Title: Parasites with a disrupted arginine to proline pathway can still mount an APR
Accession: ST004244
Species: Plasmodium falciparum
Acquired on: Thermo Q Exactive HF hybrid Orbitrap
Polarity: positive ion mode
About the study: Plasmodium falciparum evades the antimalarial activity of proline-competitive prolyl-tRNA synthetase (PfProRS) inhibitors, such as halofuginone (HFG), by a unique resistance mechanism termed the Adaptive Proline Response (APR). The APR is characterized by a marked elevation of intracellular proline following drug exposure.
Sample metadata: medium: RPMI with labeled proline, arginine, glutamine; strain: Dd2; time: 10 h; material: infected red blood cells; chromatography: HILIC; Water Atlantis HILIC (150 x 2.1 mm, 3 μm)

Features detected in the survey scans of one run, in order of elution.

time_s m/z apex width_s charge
469 74.096 1.1e6 2 -
469 102.055 1.1e6 2 -
469 649.785 4.8e5 3 -
469 749.720 4.4e5 3 -
470 429.850 2.1e6 3 1
470 497.837 1.7e6 3 1
470 513.811 1.7e6 3 1
470 597.772 1.3e6 3 1
470 665.759 6.5e5 3 1
470 681.732 5.8e5 3 -
470 484.892 5.2e5 2 -
470 266.944 4.5e5 3 -
470 180.003 4.3e5 4 -
470 413.876 2.1e6 3 1
470 84.044 1.5e6 3 1
470 313.941 1.5e6 4 1
470 581.798 1.3e6 3 1
470 331.913 1.3e6 3 -
470 646.287 9.8e5 4 1
470 229.980 9.7e5 4 -
470 481.863 7.8e5 3 1
470 120.066 7.6e5 5 -
470 397.902 7.2e5 4 1
470 565.824 6.3e5 3 1
470 446.936 6.3e5 2 -
470 546.352 5.5e5 3 1
470 430.962 5.4e5 2 -
470 228.988 4.9e5 3 -
470 408.980 6.3e5 2 1
470 153.077 6.2e5 3 -
470 468.918 4.0e5 3 -
470 196.169 1.7e6 2 -
470 149.064 1.1e6 3 1
470 192.024 4.3e5 6 -
471 100.075 1.9e6 2 -
471 158.027 1.6e6 2 -
471 216.085 8.4e5 5 -
472 560.310 1.9e6 4 1
472 165.987 1.6e6 2 -
472 187.225 9.1e5 3 -
473 276.871 3.8e6 6 -
473 522.355 1.5e6 4 1
473 333.909 8.3e5 3 1
473 349.883 5.5e5 3 -
473 265.922 5.4e5 3 -
473 198.185 2.7e6 5 -
473 317.935 4.3e5 4 -
474 106.050 1.4e6 3 -
474 150.112 6.4e5 4 -
474 158.027 1.4e6 2 -
474 174.896 1.5e6 2 -
475 164.128 7.8e5 3 -
475 158.027 1.5e6 1 -
475 206.102 7.1e5 2 -
476 180.904 4.9e5 5 -
476 618.255 5.3e5 4 1
476 148.060 3.2e6 1 -
476 130.050 7.0e5 3 -
476 90.976 5.9e5 5 -
476 164.128 4.9e5 2 -
476 144.982 4.5e5 6 -
477 158.027 1.7e6 2 -
477 102.128 4.3e5 4 -
477 74.096 2.6e6 2 -
477 196.878 1.5e6 2 -
477 206.102 1.1e6 3 1
477 246.169 4.3e5 4 1
478 148.060 3.1e6 3 -
478 242.925 1.6e6 12 -
478 518.321 1.0e6 4 -
478 180.904 5.8e5 3 -
478 326.886 4.7e5 12 -
478 174.938 4.2e5 13 -
478 124.087 7.6e5 5 -
478 90.976 7.0e5 3 -
478 74.096 2.9e6 2 -
479 102.128 5.0e5 3 -
479 187.225 9.9e5 1 -
479 74.096 2.9e6 2 -
479 165.966 8.3e5 2 -
480 124.923 2.5e6 3 -
480 206.102 7.2e5 3 -
480 180.904 5.5e5 2 -
480 198.185 3.4e6 6 -
480 130.050 5.9e5 2 -
480 112.896 5.3e5 1 -
480 100.075 2.6e6 10 -
481 148.060 2.8e6 1 -
481 90.055 1.5e6 4 1
481 187.225 1.0e6 6 -
481 149.993 5.9e5 3 -
481 158.922 4.7e5 3 -
481 410.409 4.7e5 4 1
481 165.966 1.4e6 2 -
481 144.982 5.1e5 3 -
481 118.065 5.4e5 14 -
481 74.096 2.9e6 2 1
481 130.159 5.2e5 6 -
481 102.128 4.8e5 2 -
482 198.185 3.6e6 2 1
482 148.060 2.9e6 1 -
482 196.169 2.5e6 6 -
482 130.050 5.9e5 3 -
482 120.102 5.4e5 1 -
482 100.075 2.6e6 3 -
482 195.080 1.1e6 1 -
483 130.159 5.1e5 3 -
483 74.096 2.8e6 1 -
483 90.976 5.0e5 3 -
483 148.060 2.6e6 2 -
483 195.080 1.5e6 2 1
483 233.035 7.2e5 4 -
483 132.065 3.6e6 1 -
483 520.315 8.0e5 3 1
483 84.911 7.4e5 5 -
483 384.394 6.9e5 4 1
483 482.359 6.5e5 5 1
484 158.027 1.9e6 3 -
484 120.102 1.2e6 3 1
484 198.185 3.5e6 3 -
484 192.003 5.6e5 3 -
484 383.004 3.0e6 4 1
484 398.978 2.2e6 3 1
484 450.991 8.3e5 3 -
484 466.965 7.2e5 3 1
484 280.062 7.1e5 1 -
485 74.096 1.8e6 3 -
485 284.072 6.5e5 5 -
485 207.977 5.8e5 3 -
485 351.056 5.4e5 5 -
485 367.030 1.6e6 4 1
485 554.119 5.8e5 5 -
485 591.071 3.5e6 5 1
485 158.027 2.6e6 3 -
485 216.085 1.5e6 16 -
485 370.163 1.3e6 3 1
485 141.000 1.2e6 2 -
485 118.065 7.7e5 15 -
485 86.060 4.7e5 5 -
486 240.105 3.2e6 5 -
486 279.065 1.3e6 4 -
486 791.213 4.4e5 3 -
486 196.169 2.7e6 3 -
486 198.185 3.5e6 2 -
486 100.075 2.6e6 5 -
486 737.284 1.2e6 3 1
486 240.103 3.2e6 4 -
486 300.046 2.5e6 6 -
486 521.168 1.5e6 4 -
486 278.061 1.1e6 4 -
486 278.058 9.1e5 5 -
486 775.239 8.8e5 4 1
486 555.112 8.0e5 5 -
486 302.113 4.9e5 4 -
487 553.116 3.7e6 4 -
487 575.097 3.4e6 5 1
487 301.041 1.9e6 4 -
487 371.158 9.9e5 3 -
487 753.257 8.8e5 3 1
487 281.055 7.3e5 5 -
487 99.091 6.4e5 3 -
487 715.301 5.7e5 3 -
487 759.265 4.7e5 3 -
487 262.087 4.1e5 4 -
487 559.123 1.7e6 4 -
487 131.118 8.0e5 6 -
487 77.038 4.6e5 1 -
487 134.064 5.6e5 4 -
488 284.163 9.4e5 7 -
488 469.052 4.2e5 4 -
488 99.091 4.2e5 2 -
488 74.096 2.2e6 2 -
488 301.041 1.3e6 2 -
488 277.072 9.0e5 4 -
488 76.039 8.9e5 2 -
488 277.075 6.0e5 2 -
488 87.055 8.7e5 5 -
488 88.039 4.0e5 9 -
489 155.042 8.6e5 5 -
489 177.024 6.0e5 5 -
489 485.026 4.8e5 3 -
489 192.998 1.4e6 4 1
489 116.034 7.7e5 6 -
489 148.060 1.7e6 2 -
489 122.925 3.1e6 5 -
490 134.045 1.8e6 4 -
490 208.972 1.6e6 4 -
490 151.951 4.3e5 4 -
490 208.972 1.3e6 3 1
490 130.086 6.9e5 4 1
490 210.089 5.0e5 20 -
490 141.000 7.0e5 5 -
491 147.076 4.4e5 1 -
491 190.912 4.3e5 5 -
491 242.925 4.1e5 5 -
491 212.031 4.2e5 1 -
492 148.060 1.4e6 5 -
492 124.087 3.3e6 2 -
492 232.154 1.0e6 4 -
492 185.032 5.7e5 1 -
